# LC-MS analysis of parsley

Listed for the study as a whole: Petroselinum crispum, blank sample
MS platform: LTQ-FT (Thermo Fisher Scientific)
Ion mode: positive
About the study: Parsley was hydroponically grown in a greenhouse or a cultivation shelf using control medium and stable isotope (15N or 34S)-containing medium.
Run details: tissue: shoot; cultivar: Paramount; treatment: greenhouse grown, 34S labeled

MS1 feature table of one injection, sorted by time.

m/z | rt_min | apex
649.9696 | 56.64 | 3.1e4
736.6267 | 56.64 | 2.6e4
552.4784 | 56.64 | 2.5e4
480.4183 | 56.64 | 2.4e4
441.9874 | 56.64 | 2.3e4
490.1715 | 56.67 | 9.7e4
607.1297 | 56.67 | 3.3e4
703.1884 | 56.67 | 2.9e4
581.1275 | 56.67 | 2.6e4
526.1859 | 56.70 | 7.0e4
581.5691 | 56.70 | 6.8e4
613.8783 | 56.70 | 5.4e4
690.6120 | 56.70 | 4.4e4
1381.1712 | 56.70 | 4.2e4
552.4976 | 56.70 | 4.0e4
1104.9512 | 56.70 | 3.5e4
395.0837 | 56.70 | 3.5e4
849.9744 | 56.70 | 3.1e4
441.9997 | 56.70 | 2.9e4
409.2577 | 56.70 | 2.9e4
971.2487 | 56.70 | 2.7e4
649.9939 | 56.74 | 6.1e4
413.1010 | 56.74 | 5.4e4
480.4339 | 56.74 | 4.8e4
736.6553 | 56.74 | 4.3e4
956.2459 | 56.74 | 2.8e4
359.0764 | 56.74 | 2.3e4
502.2716 | 56.74 | 2.2e4
643.1517 | 56.77 | 5.7e4
396.0944 | 56.77 | 2.7e4
789.2668 | 56.77 | 2.1e4
377.0871 | 56.80 | 1.1e5
607.1306 | 56.80 | 6.1e4
625.1415 | 56.80 | 5.8e4
1347.3306 | 56.83 | 8.0e4
581.5788 | 56.83 | 7.1e4
612.0573 | 56.83 | 6.9e4
526.1930 | 56.83 | 6.5e4
650.0015 | 56.83 | 6.3e4
1144.2446 | 56.83 | 5.9e4
604.2038 | 56.83 | 5.6e4
613.8877 | 56.83 | 5.0e4
552.5017 | 56.83 | 4.4e4
1170.1977 | 56.83 | 3.9e4
576.1418 | 56.83 | 3.8e4
1144.7467 | 56.83 | 3.8e4
866.1771 | 56.83 | 3.7e4
442.0038 | 56.83 | 3.5e4
395.0805 | 56.83 | 3.3e4
1423.8194 | 56.83 | 3.1e4
409.2623 | 56.83 | 3.0e4
849.9900 | 56.83 | 2.9e4
1004.5187 | 56.83 | 2.5e4
381.0373 | 56.83 | 2.4e4
1227.7360 | 56.83 | 2.3e4
396.0862 | 56.83 | 2.3e4
502.2761 | 56.83 | 2.2e4
586.1048 | 56.83 | 2.1e4
587.1064 | 56.83 | 2.1e4
955.2440 | 56.87 | 1.1e5
1117.1716 | 56.87 | 4.9e4
1104.9677 | 56.87 | 3.4e4
613.9041 | 56.87 | 2.2e4
920.8123 | 56.87 | 2.1e4
590.1882 | 56.87 | 2.1e4
789.1579 | 56.90 | 9.8e4
526.2090 | 56.90 | 5.3e4
581.5979 | 56.90 | 5.3e4
1135.2508 | 56.90 | 4.9e4
650.0217 | 56.90 | 4.7e4
789.1317 | 56.90 | 4.0e4
792.1982 | 56.90 | 3.8e4
480.4517 | 56.90 | 3.8e4
413.0924 | 56.90 | 3.2e4
736.6884 | 56.90 | 3.0e4
526.2021 | 56.90 | 2.5e4
442.0160 | 56.90 | 2.5e4
378.0905 | 56.90 | 2.3e4
597.1019 | 56.94 | 7.7e4
1137.3216 | 56.94 | 7.4e4
771.1787 | 56.94 | 4.6e4
581.1276 | 56.94 | 4.5e4
395.0857 | 56.94 | 3.7e4
559.1199 | 56.94 | 3.1e4
935.2255 | 56.94 | 3.1e4
183.0864 | 56.94 | 2.7e4
1349.3363 | 56.94 | 2.7e4
705.1835 | 56.94 | 2.6e4
619.1861 | 56.94 | 2.3e4
613.8739 | 56.97 | 3.1e4
1139.2698 | 56.97 | 2.6e4
559.1176 | 56.97 | 2.5e4
857.6894 | 56.97 | 2.1e4
480.4366 | 57.00 | 4.1e4
1155.2422 | 57.00 | 2.6e4
576.1866 | 57.00 | 2.6e4
1134.2467 | 57.03 | 7.7e4
1134.1932 | 57.03 | 2.7e4
772.1826 | 57.03 | 2.2e4
581.5859 | 57.06 | 4.8e4
526.1956 | 57.06 | 4.8e4
736.6647 | 57.06 | 4.4e4
865.1759 | 57.06 | 4.0e4
578.1192 | 57.06 | 4.0e4
613.8917 | 57.06 | 3.5e4
480.4439 | 57.06 | 3.3e4
690.6244 | 57.06 | 3.1e4
183.0861 | 57.06 | 2.2e4
849.9998 | 57.06 | 2.2e4
857.1894 | 57.10 | 2.3e4
586.1053 | 57.13 | 4.4e4
631.2776 | 57.13 | 2.9e4
654.0918 | 57.13 | 2.7e4
721.1987 | 57.17 | 6.8e4
309.0969 | 57.37 | 3.3e4
801.2244 | 57.41 | 2.7e4
1191.2841 | 57.48 | 6.8e4
803.2180 | 57.59 | 7.0e4
651.1553 | 57.70 | 5.7e4
733.1975 | 57.74 | 3.5e4
857.2493 | 57.78 | 5.1e4
835.2655 | 57.92 | 8.1e4
601.2657 | 58.03 | 7.3e4
439.3569 | 58.03 | 2.8e4
944.5216 | 58.03 | 2.1e4
617.1863 | 58.14 | 3.5e4
819.2705 | 58.18 | 5.2e4
897.3172 | 58.32 | 2.5e4
473.1442 | 58.36 | 3.4e4
962.3081 | 58.36 | 2.8e4
309.0968 | 58.39 | 1.0e5
494.2372 | 58.39 | 7.5e4
492.2414 | 58.39 | 4.0e4
469.2355 | 58.43 | 7.9e4
468.2378 | 58.43 | 3.8e4
420.2228 | 58.46 | 4.4e4
801.2242 | 58.46 | 2.1e4
663.3030 | 58.53 | 5.2e4
859.2658 | 58.68 | 4.5e4
831.2344 | 58.68 | 2.6e4
391.2841 | 58.82 | 2.0e4
771.2127 | 58.86 | 2.4e4
422.2854 | 58.86 | 2.3e4
444.2984 | 59.01 | 2.3e4
617.1863 | 59.04 | 4.9e4
471.1496 | 59.04 | 2.9e4
453.1390 | 59.08 | 3.6e4
801.2232 | 59.12 | 1.1e5
781.1974 | 59.12 | 4.4e4
952.3601 | 59.12 | 3.0e4
466.3115 | 59.12 | 2.5e4
859.2652 | 59.30 | 2.4e4
396.2227 | 59.34 | 2.1e4
765.2235 | 59.42 | 2.7e4
801.2603 | 59.60 | 2.1e4
983.3182 | 59.64 | 1.1e5
395.0971 | 59.64 | 7.4e4
1134.3082 | 59.64 | 3.4e4
1117.2829 | 59.71 | 3.2e4
436.1238 | 59.71 | 3.0e4
413.1077 | 59.71 | 3.0e4
675.3585 | 59.94 | 2.4e4
309.1331 | 59.94 | 2.3e4
1048.3079 | 60.20 | 2.5e4
703.1868 | 60.24 | 3.2e4
645.2916 | 60.46 | 8.5e4
953.2348 | 60.58 | 2.4e4
867.2331 | 60.88 | 2.3e4
653.1498 | 61.03 | 3.0e4
935.3534 | 61.34 | 3.1e4
828.4213 | 61.72 | 5.8e4
793.3847 | 61.72 | 3.4e4
1112.1215 | 62.42 | 2.5e4
1112.3715 | 62.50 | 3.2e4
244.1907 | 62.58 | 2.6e4
1112.8721 | 62.62 | 2.7e4
1112.6219 | 62.75 | 3.3e4
1328.3762 | 63.18 | 2.3e4
1328.0433 | 63.18 | 2.2e4
1036.5061 | 63.32 | 5.0e4
1034.5107 | 63.32 | 2.4e4
996.2842 | 63.32 | 2.3e4
316.2845 | 63.61 | 2.7e4
914.4481 | 64.05 | 2.3e4
1006.4947 | 64.17 | 3.8e4
1004.4995 | 64.17 | 2.3e4
183.0863 | 64.17 | 2.2e4
705.1815 | 64.21 | 3.7e4
722.2077 | 64.21 | 2.2e4
705.1813 | 65.12 | 2.3e4
887.4366 | 65.16 | 2.6e4
649.3427 | 65.38 | 8.5e4
631.3324 | 65.42 | 2.8e4
538.2633 | 65.42 | 2.7e4
469.2794 | 65.42 | 2.2e4
1004.4789 | 65.57 | 5.2e4
1002.4835 | 65.57 | 2.7e4
929.4469 | 65.99 | 2.7e4
183.0863 | 66.19 | 2.2e4
1018.4951 | 66.38 | 3.2e4
